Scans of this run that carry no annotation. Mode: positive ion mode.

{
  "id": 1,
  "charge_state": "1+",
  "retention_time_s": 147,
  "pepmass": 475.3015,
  "mz": [457.2471,458.3240,377.0422,441.2408,394.8395,355.1880,419.2017,417.0602,378.0301,387.1237,434.8683,466.4954,429.1606,385.2356,464.1272,255.1338,261.1652,370.7835,459.3490,373.1123,414.7995,266.7865,351.2750,380.3357,354.1818,437.1167,412.9315,319.3398,203.2406,295.1884,329.2699,393.3119,399.4079,395.8331,284.3313,142.0226],
  "abundance": [999,737,566,322,284,264,260,203,189,185,179,146,143,141,140,138,138,138,133,127,122,111,102,99,89,84,84,75,75,75,72,67,63,61,61,60]
}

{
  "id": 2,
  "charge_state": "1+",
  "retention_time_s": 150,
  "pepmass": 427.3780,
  "mz": [269.1530,315.2830,185.1662,287.2533,409.1591,297.2626,203.1247,129.0332,111.0509,373.2415,251.1716,410.1663,367.0821,270.1268,329.0963,391.2919,185.8811,330.0618,369.2204,386.2874,312.0795,309.1932,381.3591,311.1290,395.3634,384.0455,325.6688,285.0455,291.2419,175.2136,265.8634,295.1303,368.3854],
  "abundance": [999,521,344,242,207,178,100,96,45,39,35,35,26,24,22,21,20,19,17,16,16,15,15,15,15,14,13,13,12,11,11,10,10]
}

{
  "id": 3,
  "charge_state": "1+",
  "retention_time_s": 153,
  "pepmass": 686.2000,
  "mz": [361.0267,359.0285,149.0451,225.0432,360.0294,343.0158,221.0844,239.0953,341.0172,285.0098,355.0705,357.0678,167.0559,342.0189,227.0397,299.0613,287.0061,281.0518,226.0434,402.9835,356.0686,286.0102,151.0419,300.0619,301.0612,223.0812,326.9823,267.0008,241.0928,222.0845,420.9925,150.0422,400.9804,283.0481,209.0110,431.0865],
  "abundance": [999,814,811,569,517,443,418,394,384,366,306,281,257,237,233,207,197,185,170,156,151,129,117,116,109,105,86,85,85,82,82,78,77,71,70,69]
}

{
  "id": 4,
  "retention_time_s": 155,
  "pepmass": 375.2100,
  "mz": [331.1667,357.2418,358.2286,255.1287,339.2830,277.2084,340.0807,317.2870,347.1653,256.9113,278.2527,311.3075,315.0457,286.0679,359.0329,321.2574,312.3035,285.0401,263.1484,183.1467,343.2789,243.2981,241.1888,175.2063,244.2227,191.1583,207.2422,270.7110,279.1834,313.1621,167.2188,211.2022,248.2969,301.3077,203.9487,356.3248],
  "abundance": [999,805,373,233,189,170,130,126,117,92,73,67,65,62,58,58,57,55,53,44,43,43,42,39,39,39,37,35,34,33,32,32,31,31,31,31]
}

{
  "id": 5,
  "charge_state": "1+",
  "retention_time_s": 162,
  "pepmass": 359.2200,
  "mz": [341.1635,342.1891,327.2207,314.2633,313.2206,315.2846,323.2032,299.2209,295.1760,331.2382,324.2186,303.2088,296.2191,257.1060,271.1481,213.1791,171.1027,102.1253,227.2384,260.2286,255.1897,277.2470,272.1537,247.1345,198.0829,163.0412,297.1715,285.1491,301.2670,261.2462,185.1435,265.2419,267.1654,279.2516,287.3393,169.2112],
  "abundance": [999,646,634,250,202,134,105,100,95,95,80,69,66,61,58,49,45,43,43,42,41,39,35,34,33,32,32,32,31,31,29,28,27,26,26,26]
}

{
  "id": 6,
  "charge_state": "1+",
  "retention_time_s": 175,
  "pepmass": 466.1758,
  "mz": [410.1210,179.0468,409.1178,133.0859,466.1805,393.0869,180.0501,97.0648,99.0440,123.0803,161.0365,126.0221,101.0603,337.0228,113.0601,341.2831,403.3182,95.0854,149.0350,177.1136,155.0703,121.1007,353.0555,115.0752,164.1096,131.0702,127.0757,200.2246,157.0873,449.1528,106.9008,251.1273,297.2722,109.0649,393.0435,230.0658],
  "abundance": [999,729,439,396,369,203,189,172,172,120,100,99,97,97,95,84,79,69,60,59,59,57,55,53,52,52,51,51,51,50,41,41,39,39,39,37]
}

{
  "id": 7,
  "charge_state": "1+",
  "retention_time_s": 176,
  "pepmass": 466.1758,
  "mz": [449.2218,457.1881,448.3676,409.1399,457.8710,410.2549,449.8764,447.4282,431.3013,421.3608,403.2613,420.3376,434.3469,123.0468,430.4985,169.0749],
  "abundance": [999,273,144,97,96,72,54,39,28,26,24,17,13,13,12,10]
}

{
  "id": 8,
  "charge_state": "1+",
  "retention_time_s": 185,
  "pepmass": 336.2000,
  "mz": [318.2040,319.2245,169.0670,301.3358,251.2428,115.0184,123.1137,201.0796,291.1682,97.0760,141.0486,99.1292,101.1372,113.1159,164.1008,139.0967,285.2026,300.3247,273.2470,290.2534,131.0022,222.2513,327.6787,269.2265,261.2083,173.1678,204.1360,255.2025,304.2163,264.0928,188.9406,209.1162,243.1096,232.2542,260.2163,143.0490],
  "abundance": [999,763,270,261,221,213,157,145,93,91,88,87,81,76,76,72,70,68,66,62,55,52,51,51,47,47,46,46,45,45,44,44,41,40,38,36]
}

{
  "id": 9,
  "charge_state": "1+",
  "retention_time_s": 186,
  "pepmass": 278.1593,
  "mz": [164.1070,204.0862,260.1650,236.0679,218.1539,188.1067,156.1020,178.1225,202.0938,123.0800,122.0958,121.0886,139.0739,186.0760,232.1694,97.0649,162.1273,115.0754,113.0114,130.8337,132.0617],
  "abundance": [999,771,616,502,427,378,354,292,276,250,218,208,206,183,159,158,155,126,124,118,109]
}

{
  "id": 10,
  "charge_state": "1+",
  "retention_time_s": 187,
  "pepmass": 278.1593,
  "mz": [260.1864,261.1855,243.1239,218.2050,204.1613,232.2821,115.0656,164.0744,246.2722,236.2677,201.1447,215.1962,220.1451,169.1198,221.1725,143.1044,99.1047,109.0781,139.1796,228.1595,225.1340,243.9198,161.1132,190.1233,156.1927,179.1907,97.0986,120.0994,208.0937,151.1833,227.1292,248.2122,206.2607,233.1231,111.1508,166.0750],
  "abundance": [999,369,345,197,192,144,144,129,113,77,70,68,57,55,47,45,43,41,41,33,31,30,28,27,27,26,23,23,21,21,21,20,19,19,15,15]
}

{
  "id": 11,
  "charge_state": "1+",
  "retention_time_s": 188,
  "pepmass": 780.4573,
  "mz": [133.0860,155.0704,99.0442,177.1121,111.0442,131.0703,125.0598,173.0809,129.0546,137.0598,175.0964,199.0965,113.0598,184.0736,287.1493,243.1219,117.0910,95.0494,195.1221,217.1065,151.0966,331.1764,221.1375,375.2010,261.1328,305.1590,239.1478,143.0703,109.0651,103.0393,157.0871,283.1740,419.2311],
  "abundance": [999,237,231,190,178,107,80,67,64,55,53,41,37,34,34,33,33,29,24,22,21,20,17,17,15,14,13,13,13,13,12,11,11]
}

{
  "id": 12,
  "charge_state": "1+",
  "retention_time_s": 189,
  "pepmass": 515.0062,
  "mz": [186.9957,268.9991,104.9926],
  "abundance": [999,573,356]
}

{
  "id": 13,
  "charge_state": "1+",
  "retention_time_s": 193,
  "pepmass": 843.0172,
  "mz": [679.0366,761.0422,515.0552,597.0182,677.6484,759.9797,825.4655,761.9580,432.9760,680.0889,802.2849],
  "abundance": [999,296,178,57,37,22,19,16,16,13,11]
}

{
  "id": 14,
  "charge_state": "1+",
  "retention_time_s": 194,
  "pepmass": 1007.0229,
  "mz": [843.1613,925.1488,992.4563,989.8696,747.4436,965.8423,891.6445,762.6656,761.1727,249.1324,877.6205,985.2864,978.4431,906.7847,963.2941,875.4572,731.4812,307.0237,469.3833,650.5648,947.7732,821.3093,613.9095,988.4417,835.8855,874.5774,317.2070,783.0172,206.1082,393.3642,671.4093,337.6900,620.7387,711.5134,961.5250,515.2653],
  "abundance": [999,241,167,141,110,96,92,87,86,83,79,78,78,63,63,60,59,57,53,49,48,45,44,40,37,32,32,31,31,31,31,30,29,27,27,26]
}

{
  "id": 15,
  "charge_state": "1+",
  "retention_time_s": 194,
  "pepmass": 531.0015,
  "mz": [226.9880,186.9955,144.9848,268.9987,104.9925,203.0658,325.1627,202.9693,123.0414,255.1191,128.9536,195.0981,181.0842,217.0801,399.2010,120.9871,308.9926,285.0682,311.1805,211.0930,209.0776,267.1197,339.1808,193.0841,120.9666,457.2411,371.2101,103.0385],
  "abundance": [999,333,280,215,163,57,42,41,35,29,26,23,22,17,16,15,14,13,13,13,13,12,11,11,11,10,10,10]
}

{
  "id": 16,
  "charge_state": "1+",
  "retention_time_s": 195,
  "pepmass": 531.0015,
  "mz": [487.0576,472.9960,449.0445,367.1374,399.3002,325.1775,457.3225,488.0660,485.7819,443.3494,383.2757,339.1643,401.2825,311.2295,499.2841,522.9114,267.2053,513.4277,341.2348,195.1114,253.1911],
  "abundance": [999,374,113,55,37,29,26,22,22,21,19,19,19,18,15,14,13,12,12,11,11]
}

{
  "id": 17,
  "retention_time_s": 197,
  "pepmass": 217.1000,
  "mz": [156.1649,187.0650,98.1281,138.1456,199.0173,155.0871,113.0278,172.1508,153.1953,111.0746,123.1120,175.1279,173.1349,154.1639,170.0389,147.1207,183.1413,125.0894,101.0690,189.0376,190.1568,157.1649,158.1268,75.0938,161.1906,144.0921,67.0119,129.9595,135.0933,115.1350,166.9427,201.9482,137.0061,96.0280,109.1075],
  "abundance": [999,883,879,718,552,546,475,207,175,175,158,153,145,133,132,120,100,82,74,64,60,56,50,46,44,41,39,38,30,28,27,25,18,17,17]
}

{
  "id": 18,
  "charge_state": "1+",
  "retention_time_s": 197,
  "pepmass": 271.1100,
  "mz": [128.9536,197.0785,123.0417,140.1435,137.0575,125.0209,132.9866,104.9924,181.0843,139.0729,129.1119,172.8849,199.7814,186.9913,238.1634,259.8381,239.9929],
  "abundance": [999,307,89,61,59,39,29,18,17,17,14,13,13,12,12,11,11]
}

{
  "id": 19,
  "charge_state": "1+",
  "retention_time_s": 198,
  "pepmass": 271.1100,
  "mz": [197.0401,137.1267,253.2501,123.1149,239.1237,181.1805,183.1512,171.1410,124.9944,235.2168,225.2110,140.1707,179.1254,254.1743,189.2329,112.9915,198.0241,97.0567,128.9795,227.2365,138.1732,252.1746,210.9557,213.1682,251.2343,205.1975,136.1181,149.1730,117.1126,229.1635,213.9414,224.2647,195.1881,212.1867,141.1205,209.9734],
  "abundance": [999,446,364,237,221,99,98,82,81,76,74,68,60,56,53,42,39,37,35,33,33,30,30,27,27,25,23,23,19,19,19,19,18,18,17,16]
}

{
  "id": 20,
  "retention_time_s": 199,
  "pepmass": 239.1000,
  "mz": [133.0094,221.1123,177.0888,89.0608,195.0735,151.0441,222.1558,207.1138,193.1823,179.1561,206.0704,203.1605,164.1897,123.0894,181.1684,135.1774,169.0545,211.2343,177.8516,166.1838,155.0837,109.1219,125.0904],
  "abundance": [999,426,299,195,157,137,116,82,57,53,52,41,36,29,28,16,16,14,14,13,13,11,10]
}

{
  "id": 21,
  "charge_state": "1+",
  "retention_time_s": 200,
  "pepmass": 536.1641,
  "mz": [299.0619,281.0512,149.0449,415.0367,344.9764,359.0287,167.0555,223.0635,221.0842,239.0947,341.0180,326.9657,503.1068,225.0432,355.0701,147.0656,297.0827,283.0303,128.9533],
  "abundance": [999,565,495,446,222,165,141,99,96,70,69,39,29,29,21,20,17,11,11]
}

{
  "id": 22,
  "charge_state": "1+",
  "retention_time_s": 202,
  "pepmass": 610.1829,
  "mz": [355.0703,285.0098,221.0844,299.0620,239.0951,149.0450,281.0513,400.9849,415.0367,418.9959,167.0555,344.9766,266.9991,489.0553,225.0428,373.0810,339.0386,371.1006,326.9661],
  "abundance": [999,282,253,226,159,159,116,106,98,79,50,46,33,23,21,18,13,11,10]
}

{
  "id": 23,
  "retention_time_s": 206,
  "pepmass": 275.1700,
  "mz": [257.3242,258.2728,240.2152,215.1066,267.3055,238.9453,201.2081,203.2140,170.1165,128.9079,159.0602,263.1469,152.0175,99.1254,115.9445,171.0435,185.1467,265.1335,159.9854,214.0432,163.0897,145.1438,134.9474,166.1102,245.2917],
  "abundance": [999,994,307,206,144,136,130,115,97,77,73,59,47,47,45,41,41,38,38,36,32,29,26,23,23]
}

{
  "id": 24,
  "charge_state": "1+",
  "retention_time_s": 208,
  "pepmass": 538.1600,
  "mz": [301.0591,299.0619,417.0350,149.0449,283.0486,281.0515,300.0624,346.9747,167.0556,151.0418,361.0258,282.0520,223.0645,416.0367,343.0162,344.9760,415.0374,239.0938,221.0845,150.0437,359.0282,345.9756,225.0547,169.0521,505.1064,241.0928,328.9645,147.0657,168.0551,360.0288,224.0658,240.0936,222.0845,342.0180,357.0652,407.9788],
  "abundance": [999,843,782,757,501,449,409,303,255,242,235,231,153,138,108,103,101,101,98,92,78,77,63,61,59,43,43,34,32,32,29,29,28,27,27,25]
}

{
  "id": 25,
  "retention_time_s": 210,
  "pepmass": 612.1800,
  "mz": [357.0678,355.0702,356.0709,221.0842,149.0449,285.0093,299.0619,239.0950,301.0591,417.0351,223.0807,287.0064,402.9831,281.0511,420.9925,222.0850,283.0486,491.0539,241.0920,300.0623,286.0091,240.0949,167.0548,415.0364,151.0416,416.0371,346.9728,282.0519,400.9865,401.9849,419.9984,225.0440,418.9956,344.9805,375.0745,150.0430],
  "abundance": [999,642,380,204,161,140,137,137,129,115,102,98,89,83,72,62,58,55,52,51,48,44,41,36,33,32,32,30,28,27,24,24,23,21,19,12]
}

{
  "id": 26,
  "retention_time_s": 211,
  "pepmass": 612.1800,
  "mz": [357.0670,355.0784,356.1230,595.1782,579.1636,373.2068,283.1377,594.0161,371.1738,281.1158,223.1251,221.1309,372.1700,417.1190,357.9415,269.0276,267.0956,580.2290,282.1423,268.1534],
  "abundance": [999,570,396,110,99,73,56,45,43,32,30,27,24,22,21,12,11,11,11,10]
}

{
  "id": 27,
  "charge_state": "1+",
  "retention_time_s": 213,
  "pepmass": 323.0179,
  "mz": [323.0157,305.1684,210.9927,306.2920,265.2852,249.1831,169.1403,177.0733,143.0341,136.9683,118.0765,152.0720,304.3514,165.1067,290.9156,236.1212,219.0500,250.1278,257.2432,266.9566,140.1450,221.1630,197.0703,261.2056,238.1632,203.0376,212.9995,156.9625,252.7907,77.9516,245.2111,144.0790,264.1898,262.0440,95.1064,240.0089],
  "abundance": [999,419,154,126,102,75,69,62,51,50,50,49,47,46,46,41,40,35,35,34,34,33,32,31,29,29,29,27,26,24,21,19,18,18,17,15]
}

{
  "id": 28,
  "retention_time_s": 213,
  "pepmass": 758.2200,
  "mz": [299.0622,149.0451,359.0293,281.0514,415.0371,221.0845,355.0703,341.0182,225.0430,344.9769,167.0556,239.0951,285.0095,429.0889,326.9653,475.0027,400.9867,223.0636,675.9033,449.7534,486.6796,542.2792,311.3740,122.9091,371.3397,412.7792,564.9438,365.0911,192.1342,707.5642,404.4971,134.0974],
  "abundance": [999,732,689,510,371,350,338,335,300,268,228,205,174,79,51,43,37,34,23,20,20,19,18,18,18,18,18,17,17,17,17,16]
}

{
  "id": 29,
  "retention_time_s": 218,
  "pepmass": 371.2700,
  "mz": [133.0860,171.1492,355.0697,177.1120,285.0101,140.1432,136.0615,223.0279,327.2013,129.0546,221.1402,283.1761,102.0672,209.0769,131.0701,297.1308,183.0611,199.1796,353.2531,124.0807,299.0626,152.8121,226.1964,178.0478,119.0836,155.0985,180.1337,121.0128],
  "abundance": [999,644,282,225,221,109,38,35,27,27,26,26,25,23,20,20,19,19,18,18,17,17,17,17,16,16,16,15]
}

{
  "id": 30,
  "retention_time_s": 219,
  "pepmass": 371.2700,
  "mz": [171.1239,355.0795,362.3624,177.0687,132.9922,353.2403,283.1584,327.2000,265.1684,259.1893,221.0790,89.0654,239.1342,339.3097,311.1220,241.1751,309.1623],
  "abundance": [999,249,197,87,71,54,47,40,32,32,30,19,14,13,12,11,11]
}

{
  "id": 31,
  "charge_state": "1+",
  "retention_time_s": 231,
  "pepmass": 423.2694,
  "mz": [133.0856,205.1162,223.1056,198.1761,289.3588,227.0265,331.7103,331.6996],
  "abundance": [999,699,654,613,597,533,501,498]
}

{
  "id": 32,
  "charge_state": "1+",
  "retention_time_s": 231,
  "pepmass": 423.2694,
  "mz": [414.8550,405.2730,423.2728,406.3173,391.2913,365.3023,363.3332,253.1344,329.2727,251.1472,223.1363,387.3098,393.3700,237.1334,390.0374,177.0231,363.9751,413.7793,291.2299,197.1198,207.1780,339.0300,244.8330,379.2400,239.1181,311.0619,269.2209,309.2014,285.2466,378.3781,396.7986,407.7952,263.3010,295.3224,273.9088,195.1380],
  "abundance": [999,379,312,186,132,125,110,60,56,55,54,54,52,49,37,36,36,34,32,31,31,28,28,28,27,26,26,24,24,24,23,23,23,23,23,22]
}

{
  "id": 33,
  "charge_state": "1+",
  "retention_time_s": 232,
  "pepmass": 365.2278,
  "mz": [347.2668,348.1783,183.1374,227.1761,333.1905,307.1799,305.2358,319.2615,291.2956,322.3803,235.2270,302.0559,207.0962,306.1396,249.1570,323.2795,337.2143,308.1276,346.4071,329.3169,164.9005,301.1484,123.0414,140.1487,303.3287,312.2598,151.0516,137.0906,320.2738,221.1858,309.2220,277.2898,330.3754,289.1914,174.1300,231.1284],
  "abundance": [999,247,222,213,204,152,141,126,107,96,92,87,87,87,80,79,73,70,69,66,61,56,55,54,53,53,50,49,48,48,48,46,46,45,44,44]
}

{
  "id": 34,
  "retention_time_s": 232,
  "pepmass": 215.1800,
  "mz": [97.0470,123.0449,156.1539,74.0625,155.1086,197.1443,138.1056,181.0772,99.1284,121.1574,157.0977,182.1586,116.1013,138.9662,137.0405,198.1429,127.1428,185.1814,101.0566,115.0120,100.0517,163.1620,158.0410,183.1928,187.2268,165.1588,154.0925,141.1243,159.2093,133.1687,170.1787,173.2075,171.1290,200.2513,67.0591],
  "abundance": [999,617,363,302,258,244,240,236,162,159,157,94,85,85,75,64,60,53,53,48,47,42,38,32,28,25,25,24,23,21,15,15,14,12,11]
}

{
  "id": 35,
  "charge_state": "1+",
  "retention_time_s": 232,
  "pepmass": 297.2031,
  "mz": [195.0990,227.1254,297.2034,165.0886,151.0730,265.1770,213.1096,233.1516,209.0786,245.1365],
  "abundance": [999,777,567,211,115,37,21,20,19,16]
}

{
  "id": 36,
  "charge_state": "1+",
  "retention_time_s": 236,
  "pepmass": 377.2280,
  "mz": [165.0880,153.0887,197.1157,181.0841,195.0981,243.0875,151.0718,197.0773,139.0734,301.7918,169.1644,108.9035,176.1919,120.0086,241.9037,345.2220,200.0026,164.8048,108.9077,181.9196,125.0911,92.9897,105.0563,180.9306],
  "abundance": [999,819,644,638,479,437,404,356,322,296,278,272,270,269,264,264,263,261,258,257,247,246,246,243]
}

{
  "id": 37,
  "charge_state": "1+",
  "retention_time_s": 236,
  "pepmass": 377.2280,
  "mz": [368.7084,359.2575,345.2822,251.2440,317.2865,360.3275,342.2845,239.1439,303.3265,271.1926,333.1850,305.2998,267.3112,213.1538,341.3754,289.1641,331.2002,320.3933,247.2205,211.1387,257.3004,313.9503,346.1899,223.2689,281.2872,195.1659,201.2593,329.1122,328.1205,177.0949,151.1581,171.1820,197.1581,323.6594,347.3019,369.4040],
  "abundance": [999,867,726,495,447,391,374,361,256,228,227,206,185,172,169,167,165,153,148,147,136,132,129,126,124,120,118,117,115,115,113,110,107,99,98,97]
}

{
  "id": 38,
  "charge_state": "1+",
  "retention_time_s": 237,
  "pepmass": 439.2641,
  "mz": [195.0988,151.0731,227.1259,183.0990,343.1514,163.0729,375.1728,140.1438,181.0829,239.1015,223.1072,239.1248,209.0783,165.0892,429.8076,177.7938,251.0889,181.8191,292.1789,93.0438,250.0576],
  "abundance": [999,262,247,240,145,142,130,125,116,113,110,105,100,99,81,76,76,74,74,65,64]
}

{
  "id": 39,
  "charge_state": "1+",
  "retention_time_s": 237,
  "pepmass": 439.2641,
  "mz": [375.1895,409.2712,407.2404,421.3462,439.2578,381.3246,363.3388,379.2737,351.1389,223.1019,239.1136,295.2690,307.2127,365.2884,403.2873,410.2755,267.1741,171.2086,227.0947,422.1859,253.1635,393.3199,408.2473,395.2859,324.8560,323.1638,377.3704,430.8837,193.1547,325.8458,181.1711,349.1794,335.1922,339.2840,291.3039,281.2100],
  "abundance": [999,879,510,384,198,167,161,152,134,96,91,72,60,58,57,57,56,51,50,47,45,43,41,39,39,38,32,32,31,31,30,27,27,27,26,25]
}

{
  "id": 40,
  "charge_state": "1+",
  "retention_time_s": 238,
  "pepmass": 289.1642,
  "mz": [271.1832,272.2342,253.2588,229.1510,254.1200,243.0953,167.0870,138.1695,169.1725,184.1708,191.1359,273.0046,257.2094,261.1224,232.2205,206.9807,156.1681,166.1410,231.2468,215.2477,177.2182,189.1390,213.1388,192.1443,160.2023,158.1215,219.8016,202.7807,163.0219,233.2569,185.1783,245.1275,165.0689,188.1607,248.2089,247.2733],
  "abundance": [999,865,223,217,195,157,149,148,123,122,93,90,87,87,80,75,72,69,68,63,62,62,62,62,57,54,54,46,45,42,41,40,36,33,32,31]
}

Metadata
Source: Homo sapiens
Mass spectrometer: LTQ Orbitrap Velos
Sample: method: lipidomics LC-MS/MS, HSST3 column, positive mode; time: 24 h; material: primary lung fibroblasts; treatment: icMERS-CoV infection
Study: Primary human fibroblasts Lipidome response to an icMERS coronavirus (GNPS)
